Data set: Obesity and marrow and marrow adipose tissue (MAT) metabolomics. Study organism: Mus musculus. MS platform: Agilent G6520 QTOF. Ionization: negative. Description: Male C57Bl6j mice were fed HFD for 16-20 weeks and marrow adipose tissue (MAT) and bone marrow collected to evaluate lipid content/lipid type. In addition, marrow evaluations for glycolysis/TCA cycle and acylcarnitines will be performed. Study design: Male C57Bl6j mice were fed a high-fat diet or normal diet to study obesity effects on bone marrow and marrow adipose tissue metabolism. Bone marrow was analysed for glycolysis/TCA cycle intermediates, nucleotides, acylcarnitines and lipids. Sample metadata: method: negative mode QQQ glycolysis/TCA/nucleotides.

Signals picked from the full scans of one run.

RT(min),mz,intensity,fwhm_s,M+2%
12.64,516.282,1.1e3,32,-
12.64,490.278,1.0e3,42,-
12.64,358.159,1.0e3,56,-
12.64,209.066,8.2e2,4,-
12.64,514.289,8.2e2,5,-
12.66,338.902,8.4e2,38,-
12.67,367.068,1.3e3,34,-
12.67,500.257,9.2e2,22,-
12.69,272.889,1.0e3,39,-
12.69,460.234,8.9e2,14,-
12.69,415.182,8.8e2,9,-
12.69,417.191,8.2e2,47,-
12.72,136.934,9.2e2,23,-
12.72,330.087,9.0e2,49,-
12.72,319.093,7.8e2,33,-
12.74,545.293,1.2e3,118,-
12.74,462.269,1.0e3,29,-
12.74,177.042,7.8e2,8,-
12.76,259.925,1.1e3,44,-
12.77,530.301,1.2e3,31,-
12.77,318.073,1.1e3,25,-
12.77,348.878,1.0e3,79,-
12.77,280.985,7.8e2,18,-
12.79,402.999,1.7e3,73,-
12.79,270.905,1.2e3,14,-
12.81,490.275,9.7e2,13,-
12.81,230.987,9.4e2,36,-
12.81,421.221,8.2e2,6,-
12.81,484.243,7.7e2,44,-
12.82,531.293,1.5e3,133,-
12.84,289.911,1.5e3,54,-
12.84,663.349,1.5e3,133,-
12.84,311.910,1.4e3,87,-
12.84,527.274,1.0e3,10,-
12.84,516.278,1.0e3,36,-
12.84,332.918,7.8e2,22,-
12.84,340.038,7.7e2,37,-
12.86,488.274,1.9e3,5,-
12.86,195.035,1.2e3,28,-
12.86,474.248,1.1e3,36,-
12.87,250.982,1.7e3,39,-
12.87,201.804,9.0e2,45,-
12.87,544.292,8.4e2,44,-
12.89,473.258,1.2e3,21,-
12.89,505.280,1.1e3,27,-
12.89,445.229,9.7e2,17,-
12.91,389.121,1.7e3,8,-
12.91,360.141,9.9e2,40,-
12.94,257.929,1.1e3,28,-
12.94,313.911,1.0e3,86,-
12.96,211.933,1.4e3,91,-
12.96,372.138,1.1e3,28,-
12.96,419.208,1.0e3,9,-
12.96,543.292,1.0e3,36,-
12.96,415.181,9.6e2,33,-
12.96,605.348,8.5e2,70,-
12.97,431.180,1.3e3,25,-
12.97,433.298,1.1e3,72,-
12.97,699.358,9.1e2,30,-
12.99,284.270,1.3e3,36,-
12.99,257.927,1.1e3,10,-
12.99,270.900,1.1e3,10,-
12.99,275.057,8.4e2,47,-
13.01,293.893,1.0e3,18,-
13.02,330.926,1.6e3,9,-
13.02,389.124,1.5e3,21,-
13.02,729.363,9.2e2,74,-
13.02,374.144,9.1e2,32,-
13.04,407.283,1.0e3,41,-
13.04,445.236,1.0e3,11,-
13.06,421.228,9.8e2,10,-
13.06,401.200,8.2e2,29,-
13.07,396.869,1.2e3,109,-
13.07,318.070,8.6e2,18,-
13.09,664.342,8.7e2,56,-
13.09,450.109,7.8e2,17,-
13.11,444.243,1.6e3,30,-
13.11,319.086,8.7e2,7,-
13.12,346.878,1.6e3,83,-
13.12,330.976,8.8e2,12,-
13.14,462.272,1.2e3,18,-
13.14,177.038,9.0e2,36,-
13.16,253.017,1.3e3,14,-
13.16,250.036,9.1e2,7,-
13.16,275.105,8.2e2,13,-
13.16,419.213,8.2e2,19,-
13.16,416.269,8.0e2,6,-
13.17,290.909,1.8e3,99,-
13.17,446.241,9.9e2,50,-
13.19,623.323,8.5e2,16,-
13.19,174.840,8.3e2,39,-
13.19,586.345,8.0e2,22,-
13.19,433.180,7.9e2,9,-
13.19,294.892,7.8e2,27,-
13.21,330.920,1.3e3,14,-
13.21,270.905,1.3e3,11,-
13.21,370.871,9.8e2,52,-
13.21,514.287,9.5e2,11,-
13.21,208.072,8.5e2,54,-
13.21,293.890,8.1e2,13,-
13.22,463.270,1.5e3,88,-
13.22,367.069,1.2e3,28,-
13.22,335.906,1.0e3,80,-
13.22,505.277,1.0e3,18,-
13.22,333.112,9.3e2,12,-
13.22,545.300,8.3e2,37,-
13.22,289.092,8.1e2,15,-
13.24,502.260,1.7e3,59,-
13.24,530.310,1.1e3,28,-
13.24,431.183,1.0e3,9,-
13.24,504.288,9.9e2,11,-
13.24,348.875,9.6e2,23,-
13.24,343.110,8.2e2,25,-
13.25,132.870,1.4e3,34,-
13.25,119.020,1.2e3,15,-
13.25,128.035,1.1e3,39,-
13.25,462.265,9.5e2,10,-
13.25,445.232,9.3e2,4,-
13.25,673.349,9.3e2,30,-
13.25,500.262,8.2e2,32,-
13.27,341.034,1.6e3,10,-
13.27,270.901,1.3e3,9,-
13.27,290.072,8.7e2,12,-
13.27,516.284,8.2e2,10,-
13.27,416.135,7.8e2,12,-
13.29,284.268,1.2e3,14,-
13.29,699.361,9.1e2,9,-
13.29,545.286,8.5e2,11,-
13.29,214.917,7.9e2,20,-
13.30,505.284,1.1e3,7,-
13.30,177.042,8.7e2,23,-
13.34,257.821,1.2e3,46,-
13.35,195.908,8.1e2,26,-
13.40,284.272,9.4e2,16,-
13.40,280.985,8.0e2,30,-
13.42,598.017,1.9e3,13,45
13.42,778.023,1.8e3,18,-
13.42,558.068,1.7e3,9,-
13.42,544.059,1.6e3,11,-
13.42,619.999,1.6e3,16,-
13.42,780.021,1.2e3,18,-
13.42,684.082,9.8e2,12,-
13.42,662.604,9.5e2,9,-
13.42,1081.121,7.8e2,9,-
13.44,766.080,1.6e3,15,-
13.44,408.013,1.2e3,12,-
13.44,421.227,1.1e3,20,-
13.44,325.186,8.6e2,13,-
13.45,993.662,2.0e3,9,-
13.45,548.044,9.2e2,15,-
13.47,463.267,1.3e3,5,-
13.50,272.888,1.5e3,67,-
13.55,504.288,9.6e2,7,-
13.55,462.271,8.8e2,11,-
13.59,474.245,1.1e3,12,-
13.59,471.259,9.5e2,6,-
13.60,635.356,1.2e3,12,-
13.60,514.292,9.6e2,19,-
13.60,532.308,7.9e2,37,-
13.60,230.988,7.7e2,11,-
13.62,313.909,9.9e2,24,-
13.62,208.073,9.3e2,33,-
13.64,504.280,1.2e3,16,-
13.64,444.247,1.2e3,6,-
13.64,417.185,8.3e2,13,-
13.64,335.910,7.8e2,16,-
13.65,330.923,1.7e3,16,-
13.65,357.001,8.3e2,10,-
13.67,505.283,1.3e3,17,-
13.67,516.282,1.0e3,23,-
13.69,317.100,1.4e3,10,-
13.69,253.019,1.3e3,18,-
13.69,402.998,1.3e3,12,-
13.69,270.903,1.1e3,8,-
13.69,268.959,1.0e3,13,-
13.69,360.142,9.5e2,9,-
13.69,419.219,8.7e2,22,-
13.69,192.992,8.4e2,9,-
13.70,390.130,1.2e3,31,-
13.72,136.934,8.3e2,17,-
13.74,212.932,1.8e3,17,-
13.74,673.348,9.5e2,26,-
13.74,623.323,9.0e2,10,-
13.74,330.979,8.8e2,19,-
13.75,671.339,1.1e3,22,-
13.75,268.956,9.5e2,16,-
13.75,374.146,8.4e2,13,-
13.75,297.031,8.2e2,31,-
13.75,275.105,7.7e2,18,-
13.77,462.266,1.4e3,16,-
13.77,294.890,1.1e3,76,-
13.77,177.041,9.3e2,13,-
13.77,491.269,8.5e2,53,-
13.77,460.240,8.5e2,8,-
13.77,500.256,7.9e2,14,-
13.79,180.991,1.0e3,64,-
13.80,276.052,1.6e3,117,-
13.80,356.997,1.1e3,49,-
13.80,504.284,1.1e3,6,-
13.80,330.088,8.2e2,26,-
